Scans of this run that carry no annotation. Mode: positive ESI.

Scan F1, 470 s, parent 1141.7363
large (above 50% of base peak): 1141.7466
medium (15-50%): 226.9519
small (below 15%): 1137.8184; 1096.7434; 337.1051; 1095.7087; 1095.7573; 427.1769; 766.7812; 778.7219; 264.9293; 742.9775; 847.0082; 1074.7948

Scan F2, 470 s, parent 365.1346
large (above 50% of base peak): 365.1351
medium (15-50%): 90.9765
small (below 15%): 158.9577; 226.9488; 149.0252; 243.0941; 363.2426; 247.1353; 173.0708; 296.8582; 320.1381; 344.7862; 305.1438; 363.1755

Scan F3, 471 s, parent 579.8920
large (above 50% of base peak): 87.0445; 579.8950; 559.3533; 158.9678; 203.1313
medium (15-50%): 577.3897; 216.9196; 560.3799; 266.9069; 229.1397; 549.4071; 219.1241; 512.3612; 294.9413

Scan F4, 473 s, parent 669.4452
large (above 50% of base peak): 226.9538; 337.1049; 216.9224
medium (15-50%): 255.1754; 311.2905; 244.1245; 243.1397; 583.3577; 606.1023; 350.0436; 621.9370; 666.4385; 667.9153; 336.9453

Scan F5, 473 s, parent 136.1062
large (above 50% of base peak): 121.0883
medium (15-50%): 120.0780; 134.0921; 134.0700; 132.0808

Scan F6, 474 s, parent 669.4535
large (above 50% of base peak): 669.4466
medium (15-50%): 337.1066; 226.9522; 311.2923; 175.1312; 666.9634; 372.8465
small (below 15%): 500.8961; 216.9277; 352.1429; 491.2930; 366.8236; 244.1633; 495.8261

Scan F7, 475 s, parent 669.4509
large (above 50% of base peak): 669.4559
medium (15-50%): 666.7707; 667.4714; 90.9781; 622.1845; 586.4407; 226.9393
small (below 15%): 175.1226; 128.9564; 227.9558; 337.1091; 338.1071; 327.1126; 406.9551

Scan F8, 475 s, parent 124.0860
large (above 50% of base peak): 124.0862
small (below 15%): 115.9606

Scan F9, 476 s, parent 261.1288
large (above 50% of base peak): 261.1291
small (below 15%): 124.0846; 206.1261; 128.9543; 172.1328; 220.1404; 174.0656; 217.1499

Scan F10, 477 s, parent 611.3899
large (above 50% of base peak): 611.3898
medium (15-50%): 87.0429
small (below 15%): 200.9496; 135.0023; 608.8978; 609.4183; 337.1037; 226.9528; 296.2668; 269.9548; 311.2975; 229.1351; 252.8778; 254.9044

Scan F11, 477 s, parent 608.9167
large (above 50% of base peak): 608.9117; 87.0428
medium (15-50%): 588.3927; 605.4318; 337.1087; 137.1092; 200.1253; 404.9163; 299.1505; 568.0085; 588.8856; 341.1985; 427.8486; 412.8793

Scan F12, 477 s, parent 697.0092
large (above 50% of base peak): 226.9519; 337.1078; 697.0118
medium (15-50%): 117.0943; 291.2180; 158.9585; 101.0613; 264.1558; 564.9650; 120.9876; 389.0657; 422.8865; 526.8217; 233.1812

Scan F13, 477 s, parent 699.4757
large (above 50% of base peak): 699.4766
small (below 15%): 117.0901; 697.5028; 226.9494; 696.9979; 337.1038; 430.9153; 175.1276; 302.2101; 338.1016; 697.6152; 132.9864; 215.1456; 646.4160

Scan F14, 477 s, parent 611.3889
large (above 50% of base peak): 611.3883
small (below 15%): 87.0440; 200.9444; 608.9171; 609.4065; 200.1244; 158.9648; 226.9492; 574.9952; 609.3553; 107.9693; 337.0949; 457.2708; 336.9272

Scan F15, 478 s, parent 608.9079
large (above 50% of base peak): 87.0457; 287.6846; 284.1586; 417.2332; 608.9111
medium (15-50%): 226.9490; 605.3985; 418.2604; 90.9753; 203.1248; 457.1136; 233.1819; 258.1666; 588.8165

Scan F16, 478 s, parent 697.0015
large (above 50% of base peak): 117.0904; 696.9980; 226.9485
medium (15-50%): 186.1191; 337.1074; 119.1084; 227.9545; 158.9617; 385.2586; 322.8972; 244.1460; 353.2546; 313.2919; 670.9536

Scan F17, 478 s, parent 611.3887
large (above 50% of base peak): 611.3911
small (below 15%): 87.0438; 608.9111; 200.1214; 336.9228; 229.1478; 609.4124; 81.0315; 337.1121; 609.4652; 88.0489; 609.3675; 404.9066; 226.9464

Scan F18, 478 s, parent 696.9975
large (above 50% of base peak): 337.1010; 696.9924; 226.9514; 117.0951
medium (15-50%): 128.9556; 99.0809; 175.1321; 271.1660; 218.9184; 693.4855; 362.9291; 291.2179; 676.0458; 679.3198

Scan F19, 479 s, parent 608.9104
large (above 50% of base peak): 87.0443; 608.9179; 588.4064
medium (15-50%): 200.9523; 226.9529; 337.1053; 588.3636; 90.9768; 345.7369; 132.9913; 539.8918; 117.0961; 319.2042; 415.2275

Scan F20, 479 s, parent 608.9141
large (above 50% of base peak): 588.3856; 337.1064; 87.0448; 200.9490
medium (15-50%): 380.9965; 474.8654; 608.9180; 287.1971; 346.2379; 336.9305; 588.8838; 165.0882; 574.6333; 203.1240

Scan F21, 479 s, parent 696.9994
large (above 50% of base peak): 337.1023; 117.0923
medium (15-50%): 389.2394; 273.1839; 690.0173; 353.9196; 302.2006; 441.2841; 273.6952; 694.4604; 618.4649; 226.9541; 498.8806; 695.2443

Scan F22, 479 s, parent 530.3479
large (above 50% of base peak): 530.3419
small (below 15%): 226.9492; 334.8623; 90.9754; 338.9788; 461.1595; 216.9227; 213.1082; 107.0878; 242.9236; 99.0796; 508.8375; 346.9179; 507.3225

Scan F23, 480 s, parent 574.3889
large (above 50% of base peak): 574.3922
small (below 15%): 572.4170; 339.1475; 458.8685; 206.1443; 254.8946; 263.1226; 303.8911; 304.8511; 272.9854; 229.1404; 368.9183; 283.8748; 334.8790

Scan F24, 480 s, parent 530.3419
large (above 50% of base peak): 530.3460
medium (15-50%): 226.9531
small (below 15%): 184.8879; 507.3314; 392.9926; 120.9929; 157.0801; 158.9657; 528.3567; 80.9484; 527.8529; 200.9513; 162.9457; 396.8925

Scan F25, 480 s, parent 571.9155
large (above 50% of base peak): 158.9660; 186.9116; 460.4079; 434.9497; 417.2386; 458.7130; 221.1253; 80.9821; 438.7929; 133.0879; 206.1210; 226.9452; 286.8373; 503.3229

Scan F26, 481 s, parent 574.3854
large (above 50% of base peak): 574.3880
small (below 15%): 563.2988; 337.0994; 391.1713; 572.1290; 217.9461; 252.8782; 157.1176; 572.7447; 267.8500; 186.9165; 235.1579; 164.9272; 571.1747

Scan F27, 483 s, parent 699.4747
large (above 50% of base peak): 699.4779
small (below 15%): 226.9527; 697.4999; 117.0921; 175.1309; 158.9638; 696.9872; 430.9140; 498.9087; 663.2487; 222.1130; 90.9764; 566.8699; 247.8306

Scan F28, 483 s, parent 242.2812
large (above 50% of base peak): 242.2842
small (below 15%): 86.0976; 182.1599; 240.7338; 96.0885; 184.8883; 197.9931; 142.1543

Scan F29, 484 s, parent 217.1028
large (above 50% of base peak): 217.1050
medium (15-50%): 80.9481

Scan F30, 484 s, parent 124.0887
large (above 50% of base peak): 124.0872
medium (15-50%): 123.0928
small (below 15%): 123.1148; 124.0389; 123.9626

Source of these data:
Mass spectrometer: maXis
Sample: run type: blank
Study: Danone fermentation study
MassIVE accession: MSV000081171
